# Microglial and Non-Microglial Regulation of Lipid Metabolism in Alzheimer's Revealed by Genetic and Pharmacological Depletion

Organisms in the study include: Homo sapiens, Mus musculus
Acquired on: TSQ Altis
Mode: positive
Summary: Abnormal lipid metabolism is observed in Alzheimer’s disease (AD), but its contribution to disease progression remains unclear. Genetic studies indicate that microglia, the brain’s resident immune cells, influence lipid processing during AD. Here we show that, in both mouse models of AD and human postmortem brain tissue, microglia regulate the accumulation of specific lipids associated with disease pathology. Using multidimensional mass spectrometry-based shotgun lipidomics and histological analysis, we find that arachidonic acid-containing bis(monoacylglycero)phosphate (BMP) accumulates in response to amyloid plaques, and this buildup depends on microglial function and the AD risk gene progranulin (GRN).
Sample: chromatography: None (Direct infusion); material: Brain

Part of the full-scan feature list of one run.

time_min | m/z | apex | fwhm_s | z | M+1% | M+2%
0.17 | 873.2 | 2.8e5 | 4 | - | - | -
0.17 | 591.0 | 2.4e5 | 5 | - | - | -
0.17 | 665.8 | 2.3e5 | 4 | - | - | -
0.18 | 611.7 | 3.3e5 | 6 | - | - | -
0.18 | 972.2 | 3.0e5 | 4 | - | - | -
0.18 | 683.9 | 2.4e5 | 4 | - | - | -
0.18 | 745.2 | 3.4e5 | 10 | - | - | -
0.18 | 608.6 | 3.0e5 | 2 | - | - | -
0.18 | 975.1 | 2.8e5 | 5 | - | - | -
0.18 | 534.7 | 2.8e5 | 6 | - | - | -
0.18 | 699.6 | 2.6e5 | 6 | - | - | -
0.18 | 912.8 | 2.3e5 | 3 | - | - | -
0.18 | 570.0 | 1.8e5 | 5 | - | - | -
0.19 | 702.2 | 3.4e5 | 15 | - | - | -
0.19 | 516.7 | 3.2e5 | 4 | - | - | -
0.20 | 533.8 | 2.8e5 | 6 | - | - | -
0.21 | 986.7 | 3.1e5 | 10 | 1 | 89 | -
0.21 | 996.1 | 2.8e5 | 8 | - | - | -
0.21 | 991.8 | 2.2e5 | 3 | - | - | -
0.22 | 993.4 | 3.3e5 | 13 | 1 | 90 | -
0.22 | 844.0 | 3.2e5 | 5 | - | - | -
0.22 | 856.0 | 1.9e5 | 6 | - | - | -
0.23 | 670.9 | 3.1e5 | 6 | - | - | -
0.23 | 963.9 | 2.7e5 | 2 | - | - | -
0.23 | 924.4 | 2.8e5 | 8 | - | - | -
0.23 | 966.9 | 2.6e5 | 4 | - | - | -
0.23 | 877.2 | 2.6e5 | 3 | - | - | -
0.24 | 709.0 | 2.9e5 | 4 | - | - | -
0.24 | 689.9 | 2.8e5 | 5 | - | - | -
0.24 | 910.8 | 2.2e5 | 7 | - | - | -
0.25 | 620.6 | 3.4e5 | 15 | - | - | -
0.25 | 992.5 | 2.8e5 | 16 | - | - | -
0.25 | 918.9 | 2.7e5 | 5 | - | - | -
0.26 | 869.4 | 3.4e5 | 11 | - | - | -
0.26 | 989.6 | 3.2e5 | 10 | - | - | -
0.26 | 719.9 | 3.2e5 | 3 | - | - | -
0.26 | 751.8 | 2.8e5 | 2 | - | - | -
0.27 | 801.9 | 3.0e5 | 4 | - | - | -
0.28 | 974.2 | 3.1e5 | 5 | - | - | -
0.28 | 612.0 | 2.9e5 | 7 | - | - | -
0.28 | 980.7 | 2.9e5 | 15 | - | - | -
0.28 | 942.2 | 2.7e5 | 3 | - | - | -
0.28 | 882.2 | 3.4e5 | 8 | - | - | -
0.28 | 950.6 | 3.2e5 | 12 | - | - | -
0.28 | 968.9 | 2.4e5 | 9 | - | - | -
0.28 | 664.0 | 2.1e5 | 5 | - | - | -
0.29 | 517.6 | 3.3e5 | 5 | - | - | -
0.29 | 662.2 | 3.3e5 | 6 | - | - | -
0.29 | 521.8 | 3.3e5 | 6 | - | - | -
0.29 | 933.0 | 3.2e5 | 3 | - | - | -
0.29 | 504.6 | 3.0e5 | 4 | - | - | -
0.30 | 980.4 | 3.2e5 | 13 | - | - | -
0.30 | 979.3 | 3.2e5 | 4 | - | - | -
0.30 | 674.9 | 3.1e5 | 8 | - | - | -
0.30 | 990.9 | 2.8e5 | 5 | - | - | -
0.30 | 581.6 | 2.6e5 | 11 | - | - | -
0.31 | 634.8 | 3.3e5 | 3 | - | - | -
0.31 | 981.9 | 3.2e5 | 8 | - | - | -
0.31 | 847.2 | 3.1e5 | 7 | - | - | -
0.32 | 965.8 | 3.1e5 | 12 | - | - | -
0.32 | 975.0 | 3.0e5 | 5 | - | - | -
0.33 | 871.0 | 3.4e5 | 14 | - | - | -
0.33 | 643.3 | 3.3e5 | 7 | - | - | -
0.33 | 758.9 | 3.1e5 | 5 | - | - | -
0.33 | 714.1 | 2.6e5 | 4 | - | - | -
0.33 | 861.8 | 3.3e5 | 4 | - | - | -
0.33 | 902.3 | 2.5e5 | 3 | - | - | -
0.34 | 623.9 | 3.4e5 | 33 | - | - | -
0.34 | 684.7 | 3.2e5 | 3 | - | - | -
0.34 | 610.8 | 3.2e5 | 5 | - | - | -
0.34 | 994.3 | 3.0e5 | 9 | - | - | -
0.34 | 686.1 | 3.0e5 | 7 | - | - | -
0.35 | 729.2 | 3.4e5 | 3 | - | - | -
0.35 | 584.9 | 2.9e5 | 8 | - | - | -
0.35 | 612.7 | 2.9e5 | 5 | - | - | -
0.35 | 987.8 | 2.8e5 | 3 | 1 | 96 | -
0.35 | 672.8 | 2.8e5 | 3 | - | - | -
0.35 | 986.9 | 2.6e5 | 4 | - | - | -
0.36 | 949.5 | 3.4e5 | 14 | - | - | -
0.36 | 976.4 | 3.4e5 | 15 | - | - | -
0.36 | 676.0 | 3.4e5 | 7 | - | - | -
0.37 | 621.5 | 3.2e5 | 4 | - | - | -
0.37 | 937.7 | 2.8e5 | 8 | - | - | -
0.37 | 697.7 | 2.5e5 | 4 | - | - | -
0.38 | 936.0 | 3.3e5 | 7 | - | - | -
0.38 | 743.9 | 3.3e5 | 2 | - | - | -
0.38 | 964.7 | 3.3e5 | 13 | - | - | -
0.38 | 992.7 | 3.1e5 | 6 | - | - | -
0.38 | 690.1 | 3.0e5 | 3 | - | - | -
0.38 | 905.1 | 2.8e5 | 5 | - | - | -
0.38 | 881.8 | 3.4e5 | 8 | - | - | -
0.38 | 864.5 | 3.3e5 | 18 | - | - | -
0.38 | 895.0 | 3.2e5 | 14 | - | - | -
0.39 | 873.8 | 3.2e5 | 9 | - | - | -
0.39 | 978.7 | 3.1e5 | 6 | - | - | -
0.39 | 864.1 | 2.9e5 | 4 | - | - | -
0.39 | 968.9 | 2.6e5 | 7 | - | - | -
0.40 | 952.8 | 3.4e5 | 5 | - | - | -
0.40 | 545.5 | 3.3e5 | 4 | - | - | -
0.40 | 888.8 | 3.1e5 | 8 | - | - | -
0.40 | 929.1 | 3.1e5 | 8 | - | - | -
0.40 | 714.9 | 2.7e5 | 9 | - | - | -
0.40 | 664.0 | 2.5e5 | 4 | - | - | -
0.41 | 615.7 | 3.2e5 | 11 | - | - | -
0.41 | 885.9 | 3.0e5 | 11 | - | - | -
0.41 | 976.7 | 3.0e5 | 3 | - | - | -
0.41 | 659.1 | 2.3e5 | 5 | - | - | -
0.42 | 660.6 | 3.4e5 | 8 | - | - | -
0.42 | 964.3 | 3.2e5 | 14 | - | - | -
0.42 | 644.3 | 3.2e5 | 3 | - | - | -
0.42 | 510.7 | 3.1e5 | 3 | - | - | -
0.42 | 960.1 | 3.0e5 | 9 | - | - | -
0.43 | 587.4 | 3.4e5 | 3 | - | - | -
0.43 | 678.0 | 3.3e5 | 5 | - | - | -
0.43 | 526.9 | 3.3e5 | 4 | - | - | -
0.43 | 971.0 | 3.1e5 | 3 | - | - | -
0.43 | 730.1 | 3.0e5 | 4 | - | - | -
0.43 | 934.4 | 3.4e5 | 22 | - | - | -
0.43 | 699.0 | 3.4e5 | 5 | - | - | -
0.43 | 858.9 | 3.2e5 | 5 | - | - | -
0.43 | 825.1 | 3.2e5 | 4 | - | - | -
0.43 | 716.8 | 2.2e5 | 5 | - | - | -
0.44 | 714.5 | 3.1e5 | 24 | - | - | -
0.45 | 719.5 | 3.4e5 | 3 | - | - | -
0.45 | 987.3 | 3.1e5 | 6 | - | - | -
0.45 | 616.7 | 2.4e5 | 6 | - | - | -
0.47 | 975.4 | 3.4e5 | 11 | - | - | -
0.47 | 743.9 | 3.3e5 | 4 | - | - | -
0.47 | 600.0 | 3.3e5 | 5 | - | - | -
0.47 | 965.2 | 3.2e5 | 5 | - | - | -
0.47 | 986.0 | 2.9e5 | 9 | - | - | -
0.48 | 572.6 | 3.2e5 | 5 | - | - | -
0.48 | 981.3 | 2.8e5 | 13 | - | - | -
0.48 | 585.6 | 2.4e5 | 3 | - | - | -
0.49 | 618.1 | 3.3e5 | 5 | - | - | -
0.49 | 977.9 | 3.2e5 | 12 | - | - | -
0.49 | 978.5 | 3.2e5 | 8 | 1 | 98 | -
0.49 | 751.9 | 3.0e5 | 4 | - | - | -
0.49 | 862.3 | 2.9e5 | 12 | - | - | -
0.49 | 546.6 | 2.7e5 | 9 | - | - | -
0.49 | 988.7 | 2.3e5 | 4 | - | - | -
0.49 | 909.0 | 3.3e5 | 9 | - | - | -
0.50 | 887.5 | 3.4e5 | 279 | - | - | -
0.50 | 654.3 | 3.4e5 | 12 | - | - | -
0.50 | 984.7 | 2.8e5 | 6 | - | - | -
0.50 | 889.1 | 2.7e5 | 5 | - | - | -
0.51 | 571.6 | 3.3e5 | 8 | - | - | -
0.51 | 942.0 | 3.3e5 | 14 | - | - | -
0.51 | 905.8 | 3.1e5 | 7 | - | - | -
0.51 | 660.0 | 3.0e5 | 9 | - | - | -
0.51 | 940.8 | 3.0e5 | 3 | - | - | -
0.52 | 871.2 | 3.3e5 | 11 | - | - | -
0.52 | 658.3 | 3.3e5 | 4 | - | - | -
0.52 | 991.3 | 3.1e5 | 15 | - | - | -
0.52 | 963.1 | 3.0e5 | 7 | - | - | -
0.52 | 895.1 | 2.7e5 | 8 | - | - | -
0.52 | 702.1 | 2.6e5 | 6 | - | - | -
0.53 | 670.8 | 3.3e5 | 4 | - | - | -
0.53 | 644.8 | 3.2e5 | 7 | - | - | -
0.53 | 513.8 | 3.1e5 | 6 | - | - | -
0.54 | 634.2 | 3.3e5 | 8 | - | - | -
0.54 | 994.5 | 3.3e5 | 9 | 1 | 86 | -
0.54 | 971.0 | 2.8e5 | 4 | - | - | -
0.54 | 920.9 | 2.7e5 | 5 | - | - | -
0.54 | 557.6 | 2.6e5 | 4 | - | - | -
0.54 | 542.6 | 2.5e5 | 3 | - | - | -
0.55 | 900.8 | 2.8e5 | 3 | - | - | -
0.55 | 641.9 | 2.7e5 | 4 | - | - | -
0.56 | 975.4 | 3.1e5 | 10 | - | - | -
0.56 | 970.1 | 3.1e5 | 11 | - | - | -
0.56 | 584.4 | 3.1e5 | 7 | - | - | -
0.56 | 643.8 | 3.0e5 | 5 | - | - | -
0.56 | 973.1 | 3.0e5 | 5 | - | - | -
0.56 | 969.1 | 3.0e5 | 5 | - | - | -
0.56 | 626.8 | 2.7e5 | 5 | - | - | -
0.57 | 832.9 | 2.9e5 | 5 | - | - | -
0.57 | 847.1 | 2.8e5 | 7 | - | - | -
0.58 | 979.3 | 3.3e5 | 24 | - | - | -
0.58 | 658.8 | 3.2e5 | 4 | - | - | -
0.59 | 925.8 | 2.7e5 | 4 | - | - | -
0.59 | 992.8 | 3.1e5 | 5 | - | - | -
0.60 | 715.6 | 3.3e5 | 7 | - | - | -
0.60 | 585.5 | 3.2e5 | 6 | - | - | -
0.60 | 919.8 | 3.1e5 | 8 | - | - | -
0.61 | 684.8 | 3.4e5 | 7 | - | - | -
0.61 | 965.3 | 3.3e5 | 16 | - | - | -
0.61 | 639.6 | 3.3e5 | 5 | - | - | -
0.62 | 628.1 | 3.4e5 | 28 | - | - | -
0.62 | 972.2 | 3.1e5 | 6 | - | - | -
0.62 | 992.4 | 3.0e5 | 14 | - | - | -
0.63 | 579.4 | 3.4e5 | 6 | - | - | -
0.63 | 974.3 | 3.4e5 | 18 | - | - | -
0.63 | 831.8 | 3.4e5 | 3 | - | - | -
0.63 | 863.6 | 3.3e5 | 29 | - | - | -
0.63 | 729.0 | 3.2e5 | 6 | - | - | -
0.64 | 897.8 | 3.4e5 | 10 | - | - | -
0.64 | 621.9 | 3.1e5 | 10 | - | - | -
0.64 | 653.9 | 3.0e5 | 8 | - | - | -
0.64 | 924.3 | 3.1e5 | 5 | - | - | -
0.64 | 953.9 | 2.4e5 | 3 | - | - | -
